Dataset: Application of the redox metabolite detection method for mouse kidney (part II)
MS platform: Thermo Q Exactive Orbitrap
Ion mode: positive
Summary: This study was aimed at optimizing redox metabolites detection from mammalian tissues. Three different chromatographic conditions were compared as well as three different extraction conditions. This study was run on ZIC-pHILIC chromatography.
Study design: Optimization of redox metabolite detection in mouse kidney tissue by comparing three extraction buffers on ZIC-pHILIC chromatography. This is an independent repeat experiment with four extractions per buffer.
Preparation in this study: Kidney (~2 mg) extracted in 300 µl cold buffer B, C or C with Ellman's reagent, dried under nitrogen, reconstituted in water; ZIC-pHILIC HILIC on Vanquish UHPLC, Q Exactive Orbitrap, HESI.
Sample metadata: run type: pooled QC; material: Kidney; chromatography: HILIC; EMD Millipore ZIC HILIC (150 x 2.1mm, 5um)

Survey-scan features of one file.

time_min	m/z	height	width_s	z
14.12	225.196	4.3e4	302	-
14.12	173.136	3.6e4	156	-
14.14	155.127	2.3e5	23	-
14.14	191.077	1.7e5	23	-
14.14	835.258	1.0e5	12	-
14.14	991.741	9.6e4	18	-
14.14	225.052	8.1e4	20	-
14.14	115.964	7.3e4	432	-
14.14	881.770	6.9e4	16	-
14.14	991.805	6.7e4	39	-
14.14	705.307	6.5e4	31	-
14.14	793.699	5.1e4	12	-
14.14	363.046	4.3e4	9	-
14.14	769.334	3.8e4	7	-
14.17	933.522	9.7e4	24	-
14.17	355.154	9.6e4	85	-
14.17	129.102	7.5e4	25	-
14.17	793.795	6.3e4	7	-
14.17	137.103	6.3e4	18	-
14.17	291.024	4.4e4	16	-
14.17	168.123	3.9e4	28	-
14.17	881.826	3.8e4	18	-
14.19	659.979	9.5e4	25	-
14.22	705.140	1.3e5	9	-
14.22	933.286	1.0e5	39	-
14.22	881.605	9.8e4	15	-
14.22	793.544	9.6e4	13	-
14.22	218.186	8.1e4	60	-
14.22	705.055	6.9e4	40	2
14.22	991.991	6.0e4	19	-
14.22	769.242	5.0e4	12	-
14.22	147.080	3.6e4	13	-
14.22	297.041	3.5e4	20	-
14.22	256.175	3.5e4	13	-
14.24	247.184	1.9e5	24	-
14.24	881.382	5.4e4	19	-
14.24	273.253	5.2e4	259	-
14.27	793.344	8.1e4	7	-
14.27	934.641	3.8e4	16	-
14.29	835.153	7.6e4	9	-
